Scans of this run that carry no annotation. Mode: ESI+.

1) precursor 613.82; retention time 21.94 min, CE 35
[432.941, 441]  [443.299, 758]  [452.363, 296]  [527.540, 427]  [529.410, 1000]  [559.061, 288]  [577.168, 617]  [578.239, 280]  [595.218, 638]  [596.173, 495].

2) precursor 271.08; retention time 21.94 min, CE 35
[193.012, 128]  [206.911, 115]  [211.120, 107]  [217.027, 73]  [225.117, 131]  [235.011, 262]  [241.074, 83]  [243.163, 98]  [253.042, 1000]  [261.935, 75].

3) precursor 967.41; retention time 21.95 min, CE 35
[720.460, 1000]  [804.402, 218].

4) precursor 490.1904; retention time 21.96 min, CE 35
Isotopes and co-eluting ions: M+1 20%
[310.071, 105]  [454.181, 35]  [472.204, 1000].

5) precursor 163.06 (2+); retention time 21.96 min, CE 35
[84.940, 39]  [96.887, 56]  [98.900, 21]  [102.894, 31]  [114.946, 63]  [116.899, 1000]  [126.923, 135]  [135.003, 183]  [144.909, 990].

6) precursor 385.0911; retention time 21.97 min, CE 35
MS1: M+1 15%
[259.035, 97]  [264.857, 76]  [277.022, 382]  [294.963, 840]  [306.989, 68]  [325.071, 474]  [330.834, 54]  [336.949, 65]  [348.994, 320]  [367.020, 1000].

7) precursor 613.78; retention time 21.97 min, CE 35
[355.308, 256]  [433.132, 264]  [434.399, 434]  [443.238, 607]  [451.133, 1000]  [484.354, 639]  [523.398, 218]  [577.297, 486]  [595.321, 992]  [596.445, 411].

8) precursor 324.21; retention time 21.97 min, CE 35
[212.126, 34]  [246.136, 23]  [250.061, 23]  [268.149, 1000]  [288.087, 35]  [306.074, 72].

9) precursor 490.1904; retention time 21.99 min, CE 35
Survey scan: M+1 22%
[166.061, 27]  [310.202, 116]  [328.171, 22]  [454.236, 29]  [472.210, 1000].

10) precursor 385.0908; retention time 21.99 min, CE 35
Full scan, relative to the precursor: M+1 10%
[259.020, 116]  [265.047, 57]  [277.009, 419]  [294.901, 717]  [307.023, 106]  [324.942, 515]  [331.178, 25]  [336.984, 72]  [348.987, 324]  [367.078, 1000].

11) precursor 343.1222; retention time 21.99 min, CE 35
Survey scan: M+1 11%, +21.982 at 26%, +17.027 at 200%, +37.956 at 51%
[198.845, 113]  [253.034, 64]  [259.036, 65]  [271.003, 196]  [277.185, 82]  [289.092, 174]  [306.950, 178]  [324.251, 114]  [325.115, 1000]  [326.029, 95].

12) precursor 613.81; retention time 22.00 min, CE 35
[361.252, 594]  [385.985, 106]  [410.102, 528]  [433.127, 225]  [443.219, 305]  [500.370, 279]  [554.718, 141]  [559.312, 172]  [578.468, 194]  [595.278, 1000].

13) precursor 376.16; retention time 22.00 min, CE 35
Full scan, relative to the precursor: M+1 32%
[132.042, 60]  [178.080, 263]  [196.025, 1000]  [285.892, 39]  [323.232, 54]  [332.325, 44]  [341.022, 65]  [348.277, 58]  [358.175, 248]  [358.958, 41].

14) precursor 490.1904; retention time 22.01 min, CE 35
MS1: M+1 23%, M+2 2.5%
[310.208, 125]  [454.242, 41]  [472.202, 1000].

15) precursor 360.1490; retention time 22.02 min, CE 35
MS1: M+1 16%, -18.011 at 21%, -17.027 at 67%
[162.868, 21]  [268.322, 26]  [288.923, 67]  [306.822, 38]  [325.035, 1000]  [332.140, 151]  [342.047, 314]  [342.886, 52]  [351.032, 29].

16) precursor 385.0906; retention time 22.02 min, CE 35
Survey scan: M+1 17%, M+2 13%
[222.998, 38]  [259.103, 125]  [276.940, 376]  [294.356, 55]  [294.997, 585]  [306.938, 69]  [325.046, 573]  [336.737, 46]  [348.995, 424]  [367.020, 1000].

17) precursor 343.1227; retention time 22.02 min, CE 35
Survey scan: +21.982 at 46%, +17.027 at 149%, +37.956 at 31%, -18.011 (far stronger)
[217.135, 78]  [253.098, 72]  [259.016, 99]  [271.080, 174]  [276.945, 160]  [289.013, 268]  [307.207, 173]  [324.343, 165]  [325.138, 1000]  [326.183, 81].

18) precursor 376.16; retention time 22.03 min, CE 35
[178.045, 206]  [196.030, 1000]  [314.695, 25]  [316.071, 34]  [347.996, 27]  [358.207, 139].

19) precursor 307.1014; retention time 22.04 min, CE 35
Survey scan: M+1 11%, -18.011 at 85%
[144.977, 179]  [210.996, 71]  [229.048, 83]  [240.991, 130]  [242.933, 64]  [252.969, 66]  [259.111, 74]  [260.949, 134]  [271.024, 385]  [289.172, 1000].

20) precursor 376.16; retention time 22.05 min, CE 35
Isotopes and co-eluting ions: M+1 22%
[178.114, 176]  [182.949, 20]  [196.051, 1000]  [229.200, 22]  [290.865, 22]  [312.190, 25]  [341.087, 33]  [358.240, 190].

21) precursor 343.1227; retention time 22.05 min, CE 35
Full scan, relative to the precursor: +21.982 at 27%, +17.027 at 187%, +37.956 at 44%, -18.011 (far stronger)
[199.095, 87]  [217.115, 66]  [252.993, 79]  [258.911, 66]  [271.088, 129]  [277.240, 120]  [289.101, 315]  [307.033, 148]  [325.100, 1000]  [326.035, 163].

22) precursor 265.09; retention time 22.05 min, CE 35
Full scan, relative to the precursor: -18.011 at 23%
[136.958, 82]  [144.891, 102]  [175.220, 87]  [200.965, 84]  [205.117, 125]  [219.127, 316]  [229.031, 245]  [235.030, 62]  [237.107, 194]  [246.968, 1000].

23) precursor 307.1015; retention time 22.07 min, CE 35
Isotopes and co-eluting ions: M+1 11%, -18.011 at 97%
[145.013, 155]  [162.954, 45]  [211.088, 45]  [223.081, 49]  [241.065, 136]  [243.118, 93]  [253.007, 111]  [260.990, 258]  [271.051, 372]  [289.002, 1000].

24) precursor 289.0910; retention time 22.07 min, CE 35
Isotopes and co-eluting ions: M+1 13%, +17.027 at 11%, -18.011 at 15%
[126.963, 472]  [162.970, 97]  [169.048, 122]  [198.993, 72]  [223.024, 72]  [228.970, 121]  [242.994, 152]  [253.067, 339]  [271.008, 1000]  [280.140, 234].

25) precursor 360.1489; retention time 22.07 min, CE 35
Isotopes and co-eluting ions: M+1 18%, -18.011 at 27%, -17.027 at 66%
[162.823, 75]  [179.984, 26]  [288.813, 89]  [306.664, 34]  [314.342, 39]  [325.089, 1000]  [332.296, 95]  [342.015, 332]  [342.959, 36].

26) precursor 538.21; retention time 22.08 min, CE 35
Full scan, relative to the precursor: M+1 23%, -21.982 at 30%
[178.063, 356]  [196.016, 1000]  [334.006, 361]  [363.376, 56]  [376.089, 135]  [409.132, 364]  [440.188, 47]  [454.418, 74]  [502.306, 124]  [520.246, 819].

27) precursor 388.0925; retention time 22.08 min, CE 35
[207.938, 32]  [289.080, 23]  [292.241, 24]  [298.141, 1000]  [344.331, 52]  [352.145, 39]  [353.189, 36]  [369.457, 138]  [370.332, 89]  [379.265, 216].

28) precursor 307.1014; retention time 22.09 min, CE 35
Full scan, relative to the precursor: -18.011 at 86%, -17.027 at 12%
[144.938, 154]  [162.904, 58]  [211.028, 63]  [222.921, 57]  [240.929, 107]  [246.961, 69]  [253.067, 68]  [260.932, 182]  [271.066, 324]  [288.943, 1000].

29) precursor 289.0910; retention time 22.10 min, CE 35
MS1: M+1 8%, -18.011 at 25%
[126.946, 257]  [144.843, 82]  [199.169, 98]  [208.053, 98]  [211.046, 96]  [229.036, 90]  [243.004, 110]  [253.004, 266]  [271.095, 1000]  [280.080, 172].

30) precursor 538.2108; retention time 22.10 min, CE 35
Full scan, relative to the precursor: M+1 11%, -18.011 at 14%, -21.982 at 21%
[178.109, 367]  [195.991, 619]  [238.197, 97]  [386.216, 50]  [409.122, 161]  [454.410, 312]  [457.249, 47]  [492.315, 50]  [502.099, 50]  [520.191, 1000].

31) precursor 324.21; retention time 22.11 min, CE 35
[211.995, 28]  [268.147, 1000]  [288.202, 42]  [306.140, 58].

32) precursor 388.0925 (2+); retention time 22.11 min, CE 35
[288.947, 65]  [298.007, 1000]  [319.075, 47]  [346.320, 46]  [351.398, 70]  [360.392, 107]  [369.109, 192]  [370.136, 305]  [379.247, 557]  [430.607, 46].

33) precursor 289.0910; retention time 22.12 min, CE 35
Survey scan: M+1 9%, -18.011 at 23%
[126.902, 314]  [208.176, 119]  [210.905, 104]  [217.082, 97]  [222.997, 134]  [225.029, 90]  [243.002, 144]  [252.996, 350]  [270.919, 1000]  [279.839, 365].

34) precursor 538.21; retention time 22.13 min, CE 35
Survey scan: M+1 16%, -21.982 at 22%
[178.054, 370]  [196.013, 913]  [376.106, 194]  [409.082, 266]  [454.342, 183]  [466.281, 187]  [484.349, 195]  [502.266, 464]  [511.497, 188]  [520.266, 1000].

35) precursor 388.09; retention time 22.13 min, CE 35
[225.276, 39]  [289.106, 46]  [297.991, 1000]  [346.158, 35]  [360.227, 51]  [369.291, 87]  [370.147, 270]  [379.228, 106].

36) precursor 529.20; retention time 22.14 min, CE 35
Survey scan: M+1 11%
[205.086, 132]  [247.053, 29]  [340.977, 37]  [349.313, 76]  [367.184, 1000]  [409.374, 46]  [438.944, 83]  [474.747, 33]  [493.041, 97]  [511.289, 278].

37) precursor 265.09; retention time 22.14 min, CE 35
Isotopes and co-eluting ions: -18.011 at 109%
[136.845, 64]  [163.100, 81]  [186.902, 93]  [199.080, 65]  [219.015, 300]  [223.076, 81]  [229.064, 388]  [236.952, 120]  [247.013, 1000]  [247.988, 118].

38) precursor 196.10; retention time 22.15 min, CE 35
[178.013, 1000].

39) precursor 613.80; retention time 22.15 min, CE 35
[378.926, 341]  [433.118, 207]  [443.138, 391]  [449.355, 326]  [451.173, 469]  [487.058, 221]  [516.822, 217]  [595.156, 1000]  [596.262, 960]  [601.705, 339].

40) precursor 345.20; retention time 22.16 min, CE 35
[255.275, 23]  [262.097, 1000]  [327.150, 131].

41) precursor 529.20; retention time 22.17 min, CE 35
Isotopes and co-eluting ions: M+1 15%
[188.203, 40]  [205.101, 111]  [246.980, 51]  [331.055, 60]  [349.006, 60]  [367.264, 1000]  [439.087, 47]  [493.345, 103]  [510.336, 96]  [511.258, 447].

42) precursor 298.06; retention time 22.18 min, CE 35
[144.871, 70]  [162.991, 94]  [198.897, 71]  [207.966, 686]  [262.302, 25]  [279.230, 50]  [280.014, 263]  [288.967, 1000]  [289.681, 50].

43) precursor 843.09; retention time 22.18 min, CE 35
[403.287, 1000]  [487.291, 469]  [716.703, 866]  [807.386, 394]  [824.685, 605].

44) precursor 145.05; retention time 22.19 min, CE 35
[84.874, 52]  [96.993, 20]  [98.914, 180]  [114.875, 27]  [126.924, 1000].

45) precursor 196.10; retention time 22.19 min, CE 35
[178.004, 1000].

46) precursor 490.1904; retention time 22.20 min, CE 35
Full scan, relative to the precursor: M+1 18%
[166.031, 43]  [310.187, 49]  [311.381, 39]  [371.373, 35]  [400.418, 31]  [455.227, 69]  [472.529, 137]  [473.240, 1000].

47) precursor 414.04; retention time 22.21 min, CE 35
[236.139, 49]  [293.989, 157]  [305.982, 28]  [324.064, 1000]  [368.761, 27]  [371.325, 25]  [378.059, 34]  [395.262, 90]  [396.083, 216]  [404.699, 39].

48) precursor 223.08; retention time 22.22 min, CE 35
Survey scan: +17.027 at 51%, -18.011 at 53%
[139.065, 31]  [158.867, 96]  [169.031, 80]  [176.879, 434]  [181.045, 42]  [187.047, 353]  [193.035, 99]  [195.210, 38]  [204.913, 1000]  [207.045, 69].

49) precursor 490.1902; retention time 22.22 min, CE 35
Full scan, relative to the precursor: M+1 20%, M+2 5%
[310.162, 55]  [311.157, 65]  [329.019, 20]  [400.814, 21]  [455.206, 63]  [472.503, 281]  [473.208, 1000].

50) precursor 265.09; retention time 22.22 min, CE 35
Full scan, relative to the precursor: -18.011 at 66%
[136.971, 124]  [191.051, 96]  [201.078, 82]  [204.957, 98]  [210.938, 82]  [217.206, 112]  [218.964, 295]  [229.012, 218]  [237.094, 99]  [246.929, 1000].

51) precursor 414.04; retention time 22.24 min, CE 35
[294.032, 177]  [306.074, 29]  [324.120, 1000]  [378.027, 29]  [395.234, 41]  [395.990, 171].

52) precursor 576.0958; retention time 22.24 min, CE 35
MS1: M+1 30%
[198.042, 78]  [275.964, 174]  [354.087, 92]  [456.085, 812]  [486.079, 1000]  [512.567, 46]  [521.069, 79]  [532.343, 205]  [557.403, 120].

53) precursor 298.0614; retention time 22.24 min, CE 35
[144.963, 61]  [152.029, 31]  [162.842, 165]  [199.136, 54]  [207.833, 672]  [244.092, 27]  [271.096, 43]  [279.218, 210]  [280.218, 435]  [288.892, 1000].

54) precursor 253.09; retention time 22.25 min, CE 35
[186.798, 107]  [188.876, 183]  [199.018, 214]  [204.962, 59]  [207.089, 237]  [217.099, 541]  [222.820, 72]  [225.073, 69]  [234.971, 1000]  [235.975, 174].

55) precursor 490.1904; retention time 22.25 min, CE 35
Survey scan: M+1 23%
[310.124, 32]  [311.161, 37]  [473.118, 1000].

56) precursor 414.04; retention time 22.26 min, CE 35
[282.274, 21]  [294.023, 147]  [298.182, 39]  [324.101, 1000]  [378.127, 28]  [395.966, 295].

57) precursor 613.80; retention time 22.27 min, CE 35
[246.918, 139]  [443.236, 411]  [452.463, 275]  [524.429, 203]  [532.677, 361]  [560.189, 132]  [577.232, 296]  [578.579, 146]  [595.315, 844]  [596.449, 1000].

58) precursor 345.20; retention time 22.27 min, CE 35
[100.024, 34]  [255.184, 21]  [262.165, 1000]  [309.223, 26]  [327.090, 116].

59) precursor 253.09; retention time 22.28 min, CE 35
[152.953, 45]  [168.869, 44]  [188.995, 195]  [198.987, 211]  [207.110, 294]  [216.922, 562]  [223.064, 45]  [225.089, 42]  [234.929, 1000]  [235.999, 128].

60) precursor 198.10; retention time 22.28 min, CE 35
[97.011, 23]  [107.030, 23]  [162.849, 229]  [179.957, 1000]  [180.843, 70].

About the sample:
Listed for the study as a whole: food metagenome, blank sample
MS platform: LTQ-FT (Thermo Fisher Scientific)
This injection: food: Honey; organism: food metagenome
Study: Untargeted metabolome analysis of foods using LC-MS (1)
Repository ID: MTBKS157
